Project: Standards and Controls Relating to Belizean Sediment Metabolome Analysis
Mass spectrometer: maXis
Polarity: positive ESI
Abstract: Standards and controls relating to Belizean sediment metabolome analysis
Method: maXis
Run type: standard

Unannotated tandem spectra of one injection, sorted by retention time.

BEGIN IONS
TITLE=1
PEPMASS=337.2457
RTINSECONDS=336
212.1999 23
213.1967 6
223.0906 3
234.1830 7
235.1848 3
271.0848 3
279.2388 20
280.2417 3
282.8957 5
290.8960 2
314.1710 3
331.0117 3
335.6991 4
337.2487 100
END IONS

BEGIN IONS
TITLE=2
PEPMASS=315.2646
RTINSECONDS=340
212.2014 100
213.2049 12
315.2643 26
END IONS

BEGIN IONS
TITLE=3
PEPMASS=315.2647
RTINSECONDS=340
155.1429 4
212.2012 100
213.2053 10
315.2649 11
END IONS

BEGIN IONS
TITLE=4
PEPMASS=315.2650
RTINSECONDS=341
212.2017 100
213.2043 18
315.2638 16
END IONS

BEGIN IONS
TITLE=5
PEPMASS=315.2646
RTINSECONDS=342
137.1280 2
155.1463 4
212.2006 100
213.2055 23
315.2641 10
END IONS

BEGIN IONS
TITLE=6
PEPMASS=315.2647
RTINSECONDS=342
149.0533 3
155.1437 7
212.2007 100
213.2065 13
214.2086 3
315.2632 13
END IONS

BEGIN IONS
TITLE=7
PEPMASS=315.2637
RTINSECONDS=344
85.0987 2
149.0599 2
155.1451 2
167.9742 3
211.8983 2
212.2009 100
213.2041 27
214.2059 2
214.8807 2
280.9806 2
299.2140 3
315.2611 14
END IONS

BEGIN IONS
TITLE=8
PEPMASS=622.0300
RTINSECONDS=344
195.0207 7
201.0733 6
208.9879 6
243.9412 8
245.9182 6
248.9273 11
269.9302 6
274.9490 6
298.8849 5
413.0233 6
415.9646 6
416.9676 6
540.0040 6
622.0255 100
END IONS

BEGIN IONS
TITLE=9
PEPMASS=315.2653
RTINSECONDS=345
153.0144 2
155.1321 4
186.9980 3
189.0459 3
202.0188 3
212.2016 100
213.2053 16
284.1358 4
297.0723 2
299.8190 3
304.8975 3
313.2383 3
315.2636 26
END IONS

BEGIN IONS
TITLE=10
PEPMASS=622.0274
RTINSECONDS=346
125.9908 7
150.0812 7
246.9161 10
269.9618 11
287.9541 8
290.9823 10
328.0017 9
415.9723 8
480.3896 8
522.0013 11
530.5221 8
540.0093 12
558.0268 9
622.0283 100
END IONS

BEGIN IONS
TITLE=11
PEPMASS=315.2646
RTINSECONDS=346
95.0851 3
113.9845 4
150.0052 3
183.1031 4
195.0137 3
212.1618 4
212.2010 100
213.2059 23
224.1031 3
263.2325 4
268.9538 3
277.0431 4
297.1896 4
315.2635 31
END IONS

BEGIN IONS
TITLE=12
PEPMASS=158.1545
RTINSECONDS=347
74.9294 12
95.0813 8
106.9890 9
113.0609 10
115.9645 10
117.9583 8
121.9880 8
125.0038 16
139.0287 5
146.0842 11
158.1542 100
END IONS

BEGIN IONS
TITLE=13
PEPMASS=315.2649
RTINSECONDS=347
84.9609 5
90.9967 5
124.0367 4
155.1418 13
176.0020 5
212.2007 100
213.2064 25
225.0741 4
229.0717 4
263.1168 4
268.9401 4
299.2047 4
300.0602 4
315.2673 16
END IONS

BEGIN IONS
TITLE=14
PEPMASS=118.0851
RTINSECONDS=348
78.9829 12
118.0850 100
END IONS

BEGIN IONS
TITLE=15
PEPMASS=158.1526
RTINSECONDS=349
92.9406 6
102.0904 7
106.9881 16
124.9994 9
133.9735 5
144.0725 7
158.1538 100
END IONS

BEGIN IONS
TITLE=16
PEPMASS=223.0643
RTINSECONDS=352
135.8721 7
136.9901 9
148.0796 10
149.1346 9
171.0130 9
172.9521 9
177.0684 6
190.9998 9
191.9712 15
198.9606 21
207.0317 51
209.0124 15
210.0111 7
223.0633 100
END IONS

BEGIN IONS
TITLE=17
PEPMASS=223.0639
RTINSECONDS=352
91.0587 7
134.9404 9
155.1388 7
164.9910 8
180.9504 6
182.0824 8
191.0001 34
192.0033 8
195.1192 6
198.9965 7
200.9531 8
201.0075 6
207.0371 7
223.0623 100
END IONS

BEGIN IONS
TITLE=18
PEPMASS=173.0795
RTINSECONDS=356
90.8999 6
131.9327 9
132.0031 15
144.1780 4
149.9415 30
150.0099 18
150.0425 12
167.9469 13
173.0788 100
END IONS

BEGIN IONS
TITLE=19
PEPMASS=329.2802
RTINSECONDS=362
136.0402 2
169.1588 4
170.1607 4
192.8276 2
226.2163 100
227.2186 14
257.0007 2
277.1141 3
289.0068 2
308.9218 3
308.9862 2
329.2794 20
END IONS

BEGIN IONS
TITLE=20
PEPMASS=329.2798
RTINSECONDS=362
169.1512 2
226.1687 3
226.2165 100
227.2206 17
288.9868 2
329.2786 21
END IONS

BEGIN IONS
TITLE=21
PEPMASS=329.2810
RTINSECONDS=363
119.0871 3
132.8862 2
149.0534 3
169.1583 5
197.0487 3
199.0934 2
225.2129 2
226.1753 3
226.2159 100
226.2493 3
227.2233 13
233.0631 2
293.0025 4
329.2813 37
END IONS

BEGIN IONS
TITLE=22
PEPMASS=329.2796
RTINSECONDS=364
97.9902 5
117.9942 6
154.9329 5
226.1662 8
226.2151 100
227.2212 15
240.2290 5
254.0772 7
261.1104 9
277.2115 5
279.8730 5
291.9082 7
310.9726 8
329.2817 23
END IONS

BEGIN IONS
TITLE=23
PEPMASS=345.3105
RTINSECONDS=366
168.0371 4
180.1144 5
186.8303 4
186.8953 4
199.9579 5
226.0358 4
240.2322 42
241.2392 9
259.0965 4
323.9023 5
325.2515 6
329.9038 6
343.2626 4
345.3112 100
END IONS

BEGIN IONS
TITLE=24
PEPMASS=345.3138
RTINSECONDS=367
86.0911 7
102.0743 6
124.9922 8
125.0356 5
194.8969 6
201.1707 6
240.2332 61
241.2320 6
292.0085 9
292.9959 5
310.9851 7
315.0155 7
315.1708 6
345.3116 100
END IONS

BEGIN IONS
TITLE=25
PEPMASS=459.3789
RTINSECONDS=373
172.0595 3
201.0034 3
211.1393 4
251.2220 3
252.8734 4
320.2988 4
338.3081 6
354.2968 6
356.3180 100
357.2642 4
357.3195 18
386.0114 4
457.3529 3
459.3793 45
END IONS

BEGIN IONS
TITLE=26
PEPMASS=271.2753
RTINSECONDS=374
109.1004 1
111.1131 1
155.0992 2
170.0126 2
183.1759 2
235.1638 1
239.7985 2
240.2308 54
241.2033 2
241.2324 11
254.2050 1
254.2471 9
255.2477 2
271.2746 100
END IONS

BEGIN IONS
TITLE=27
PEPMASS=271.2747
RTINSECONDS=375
183.1736 3
240.2329 64
241.2357 10
242.2404 1
254.2488 8
255.2514 2
271.2747 100
END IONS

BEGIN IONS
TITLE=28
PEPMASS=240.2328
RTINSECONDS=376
109.1032 5
133.0882 6
166.8652 11
183.1813 8
185.0951 5
199.0058 8
212.2087 6
216.0188 6
221.9950 5
240.2327 100
END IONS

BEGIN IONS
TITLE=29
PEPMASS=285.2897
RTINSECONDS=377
183.1736 3
240.2326 89
241.2367 14
285.2909 100
END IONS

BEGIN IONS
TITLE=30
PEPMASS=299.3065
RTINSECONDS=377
85.1010 3
95.0844 4
139.0030 3
183.1723 4
184.1758 3
216.9647 3
240.1864 4
240.2314 100
241.2372 12
259.1151 3
271.1198 6
283.1087 4
297.2115 3
299.3067 60
END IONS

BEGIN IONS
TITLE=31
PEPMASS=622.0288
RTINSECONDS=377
80.9454 6
144.1519 14
168.9760 7
253.9374 11
316.9407 7
331.9636 12
387.0048 7
430.9157 6
514.7530 6
540.0154 7
558.7610 6
580.7003 6
612.8922 6
622.0316 100
END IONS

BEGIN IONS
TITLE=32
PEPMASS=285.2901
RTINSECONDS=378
183.1737 2
240.2320 57
241.2356 9
285.2903 100
END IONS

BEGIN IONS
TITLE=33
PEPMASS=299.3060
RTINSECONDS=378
139.1122 4
175.9780 2
177.0154 2
184.9952 2
197.1258 2
240.1884 2
240.2325 100
241.2345 37
244.2363 2
254.9973 2
275.1462 2
281.2518 4
299.3080 38
END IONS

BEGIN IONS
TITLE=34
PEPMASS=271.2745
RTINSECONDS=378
183.1794 4
184.1779 4
240.1999 2
240.2325 100
241.2346 21
249.1650 2
254.2499 8
256.2578 7
271.2740 81
END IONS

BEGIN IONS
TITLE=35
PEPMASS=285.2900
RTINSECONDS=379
183.1736 2
240.2321 54
241.2350 9
285.2901 100
END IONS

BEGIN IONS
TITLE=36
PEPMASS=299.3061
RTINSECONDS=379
95.0869 6
147.9941 6
152.9288 5
178.9444 9
183.1641 5
211.8685 7
229.0733 8
233.1224 3
240.2319 100
240.8820 10
241.2122 3
241.2422 14
258.1058 7
299.3080 29
END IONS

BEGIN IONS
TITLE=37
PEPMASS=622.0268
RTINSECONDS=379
80.9400 16
145.0508 12
171.9414 13
205.9958 12
265.9461 13
291.9564 13
319.8759 9
478.0225 15
483.9171 16
526.0273 11
545.1870 11
563.8436 9
618.9705 10
622.0303 100
END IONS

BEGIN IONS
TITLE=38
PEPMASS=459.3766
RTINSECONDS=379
76.0774 9
139.1566 11
260.9164 11
261.8123 8
294.8357 8
295.1823 8
318.8481 7
338.3165 14
356.3180 100
357.3204 27
360.9327 11
410.8729 8
419.0430 7
459.3807 58
END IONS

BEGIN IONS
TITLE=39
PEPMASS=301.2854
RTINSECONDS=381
183.1776 3
240.2318 100
241.2366 20
242.2385 2
301.2851 81
END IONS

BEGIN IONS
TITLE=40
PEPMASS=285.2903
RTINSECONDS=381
183.1738 3
240.2327 90
241.2373 15
285.2902 100
END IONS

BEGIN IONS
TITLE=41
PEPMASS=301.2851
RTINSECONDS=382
240.2323 100
241.2345 14
301.2852 74
END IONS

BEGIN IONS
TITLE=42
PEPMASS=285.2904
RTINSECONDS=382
183.1741 3
240.2323 79
241.2345 10
285.2896 100
END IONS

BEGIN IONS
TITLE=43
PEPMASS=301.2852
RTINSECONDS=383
240.2325 100
241.2361 16
301.2851 80
END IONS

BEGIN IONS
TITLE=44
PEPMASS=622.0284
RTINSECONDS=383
182.0933 22
203.9658 6
232.9233 6
247.9302 6
335.9227 7
352.9315 5
356.8639 6
447.0647 8
478.0005 6
487.0210 6
581.5477 6
594.9670 6
615.2317 7
622.0289 100
END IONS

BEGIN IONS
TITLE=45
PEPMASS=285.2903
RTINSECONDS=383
183.1740 4
240.2324 93
241.2356 17
285.2901 100
END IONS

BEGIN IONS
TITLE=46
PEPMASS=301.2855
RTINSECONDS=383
240.2325 100
241.2357 16
301.2857 84
END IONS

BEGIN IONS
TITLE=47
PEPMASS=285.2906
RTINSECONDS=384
183.1744 3
240.2325 90
241.2360 16
242.2401 2
285.2907 100
END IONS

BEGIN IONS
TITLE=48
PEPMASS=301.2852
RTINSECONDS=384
183.1731 2
240.2322 100
241.2340 14
301.2859 50
END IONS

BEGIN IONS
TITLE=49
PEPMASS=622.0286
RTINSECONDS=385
152.9437 7
166.0050 9
167.9997 7
207.0533 7
246.9241 7
266.9146 7
305.9441 7
393.9696 11
469.0315 7
479.7761 12
480.0515 6
529.9689 8
540.9574 7
622.0287 100
END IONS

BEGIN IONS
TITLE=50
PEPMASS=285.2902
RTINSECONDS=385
183.1739 3
240.2327 79
241.2366 8
285.2905 100
END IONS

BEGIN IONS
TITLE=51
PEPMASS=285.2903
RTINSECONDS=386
86.0953 2
183.1743 4
240.2324 64
241.2364 9
285.2906 100
END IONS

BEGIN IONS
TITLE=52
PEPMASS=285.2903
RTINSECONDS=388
88.0750 3
103.1215 2
113.0602 1
125.0971 2
183.1695 2
240.2336 64
241.2316 12
242.2357 3
254.2447 2
271.0880 2
273.0851 2
285.2900 100
END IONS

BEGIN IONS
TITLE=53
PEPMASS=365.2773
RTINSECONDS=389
126.0508 9
183.1726 1
240.2309 15
241.2405 1
262.1733 1
262.2143 11
263.2302 2
307.2724 18
308.2748 3
362.7742 2
362.8609 1
363.2715 6
363.7738 2
365.2773 100
END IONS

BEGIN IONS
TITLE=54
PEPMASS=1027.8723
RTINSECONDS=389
240.2319 100
241.2349 17
343.2953 28
344.2979 6
685.5831 54
686.5858 20
687.5887 4
END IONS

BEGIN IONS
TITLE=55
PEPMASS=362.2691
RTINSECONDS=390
126.0523 9
183.1745 9
240.2311 95
241.2343 14
242.2302 3
262.2149 21
288.1868 4
307.2721 33
314.2050 3
335.2448 3
337.2528 3
353.2400 5
355.2665 3
362.2699 100
END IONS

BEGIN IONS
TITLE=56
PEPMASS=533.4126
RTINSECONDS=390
240.2303 69
241.2336 10
256.1510 3
296.1871 2
362.2753 10
362.7691 10
363.2741 5
365.2764 6
381.2425 24
382.2419 9
399.2503 16
400.2498 3
484.3031 9
533.4131 100
END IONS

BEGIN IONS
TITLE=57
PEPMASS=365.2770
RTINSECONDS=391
94.1122 1
126.0520 9
127.1302 1
240.2332 17
241.2355 2
262.2120 11
263.2183 2
307.2719 17
308.2798 3
321.2853 3
362.7653 2
363.2724 2
363.7753 2
365.2781 100
END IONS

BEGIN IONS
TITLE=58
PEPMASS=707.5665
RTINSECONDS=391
126.0529 5
240.2323 26
241.2408 4
262.2129 15
307.2725 20
308.2777 6
365.2755 100
366.2812 23
399.2541 6
533.4102 10
533.9109 8
704.5518 8
705.0585 8
707.5650 59
END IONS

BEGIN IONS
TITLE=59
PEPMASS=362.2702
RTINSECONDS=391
126.0526 16
192.1328 3
240.2299 65
241.2385 9
262.2195 11
296.1717 4
305.1568 5
307.2708 43
314.1986 3
316.0450 4
321.3022 5
348.2972 3
353.2434 4
362.2704 100
END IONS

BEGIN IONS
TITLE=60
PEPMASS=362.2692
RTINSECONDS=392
81.0695 6
99.1113 5
126.0525 8
215.1299 5
223.0921 5
240.2303 67
241.2351 7
262.2128 16
270.1739 6
274.1366 5
278.1772 8
307.2745 28
318.2705 5
362.2663 100
END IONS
